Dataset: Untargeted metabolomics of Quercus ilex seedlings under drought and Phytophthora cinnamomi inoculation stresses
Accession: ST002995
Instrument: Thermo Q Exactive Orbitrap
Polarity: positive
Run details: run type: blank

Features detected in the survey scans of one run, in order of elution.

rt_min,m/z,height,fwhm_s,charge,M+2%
9.11,107.0701,2.2e5,108,-,-
9.12,143.9504,2.4e5,115,-,-
9.13,116.9817,6.9e5,4,-,-
9.13,149.0231,4.6e5,37,-,-
9.13,225.1818,2.7e5,6,-,-
9.15,259.1301,3.3e5,2,-,-
9.15,267.1563,1.1e6,3,-,-
9.15,142.1589,4.0e5,3,-,-
9.15,245.1744,3.4e5,3,-,-
9.15,272.2581,2.3e5,2,-,-
9.17,116.9817,6.1e5,4,-,-
9.17,293.1275,3.4e5,3,-,-
9.17,349.0595,2.5e5,2,-,-
9.18,269.1720,6.8e5,3,-,-
9.18,265.1770,4.2e5,8,-,-
9.19,152.0080,3.4e5,3,-,-
9.19,149.0058,8.3e5,13,-,-
9.19,116.9815,7.8e5,6,-,-
9.19,238.2163,4.1e5,3,-,-
9.20,257.1510,5.7e5,3,-,-
9.20,337.0745,1.1e6,9,1,14
9.20,291.1950,3.8e5,3,-,-
9.20,213.1847,2.6e5,3,-,-
9.21,331.1875,1.6e6,3,1,-
9.22,338.2660,4.7e5,3,-,-
9.22,299.1614,1.3e6,3,1,-
9.22,277.1795,6.9e5,3,-,-
9.22,223.0633,2.2e5,11,-,-
9.23,143.0356,3.3e5,117,-,-
9.23,263.1977,2.2e5,23,-,-
9.24,155.0535,2.6e5,49,-,-
9.24,171.0259,2.5e5,66,-,-
9.24,285.2033,4.5e5,4,-,-
9.24,261.1457,2.5e5,3,-,-
9.24,270.9101,2.1e5,45,-,-
9.25,367.2084,2.0e5,2,-,-
9.25,116.9480,2.0e5,30,-,-
9.25,403.1907,1.9e5,19,-,-
9.25,116.9892,6.0e5,3,-,-
9.26,116.9900,7.6e5,87,-,-
9.26,188.0607,6.5e5,142,-,-
9.26,173.0414,1.9e5,23,-,-
9.27,116.9816,6.2e5,3,-,-
9.27,253.2135,1.9e5,4,-,-
9.28,249.1847,8.9e5,3,-,-
9.28,271.1665,5.7e5,3,-,-
9.28,239.1428,3.6e5,3,-,-
9.28,301.1770,3.3e5,3,-,-
9.28,152.0082,3.3e5,6,-,-
9.28,239.1976,2.2e5,6,-,-
9.28,109.0641,2.1e5,8,-,-
9.29,343.2951,1.9e6,3,1,-
9.29,261.1247,1.4e6,3,1,-
9.29,119.0853,9.5e5,3,-,-
9.29,273.2057,5.3e5,2,-,-
9.29,147.1013,2.5e5,46,-,-
9.30,281.1720,1.7e6,3,1,-
9.30,149.0061,8.2e5,25,-,-
9.30,259.1901,4.9e5,3,-,-
9.30,143.0356,3.2e5,10,-,-
9.30,171.0621,2.8e5,75,-,-
9.30,371.2764,2.7e5,19,-,-
9.31,455.2398,1.4e6,3,1,-
9.31,120.9589,2.1e5,24,-,-
9.31,214.2526,2.0e5,13,-,-
9.32,283.2240,3.4e5,9,-,-
9.32,116.9814,8.0e5,6,-,-
9.32,152.0081,3.5e5,3,-,-
9.32,183.1740,2.0e5,7,-,-
9.33,219.1740,1.4e6,4,1,-
9.33,269.2083,1.0e6,4,1,-
9.34,245.1744,3.8e5,3,-,-
9.34,251.1977,3.6e5,23,-,-
9.35,191.0852,5.8e5,3,-,-
9.35,152.0077,3.5e5,2,-,-
9.35,149.0182,7.6e5,15,-,-
9.35,277.1197,2.9e5,2,-,-
9.35,199.0573,2.4e5,113,-,-
9.35,201.0367,2.0e5,96,-,-
9.36,221.1508,1.2e6,2,-,-
9.36,181.1584,2.3e5,4,-,-
9.36,109.0645,2.1e5,4,-,-
9.37,459.3286,2.4e5,8,-,-
9.37,231.2315,2.1e5,2,-,-
9.37,227.0886,2.6e5,76,-,-
9.38,338.2660,8.6e5,2,1,-
9.38,367.2450,8.2e5,5,1,-
9.38,399.2713,7.6e5,4,-,-
9.38,253.2134,5.9e5,3,-,-
9.38,335.2188,3.9e5,4,-,-
9.38,313.2364,2.7e5,4,-,-
9.39,242.2838,8.0e5,3,-,-
9.39,144.0629,5.0e5,102,-,-
9.39,273.1457,7.3e5,3,-,-
9.39,195.1018,6.3e5,3,-,-
9.39,171.0737,2.5e5,47,-,-
9.39,413.2863,2.5e5,4,-,-
9.39,365.1355,2.5e5,4,-,-
9.39,185.0570,2.3e5,3,-,-
9.40,177.0909,2.4e5,15,-,-
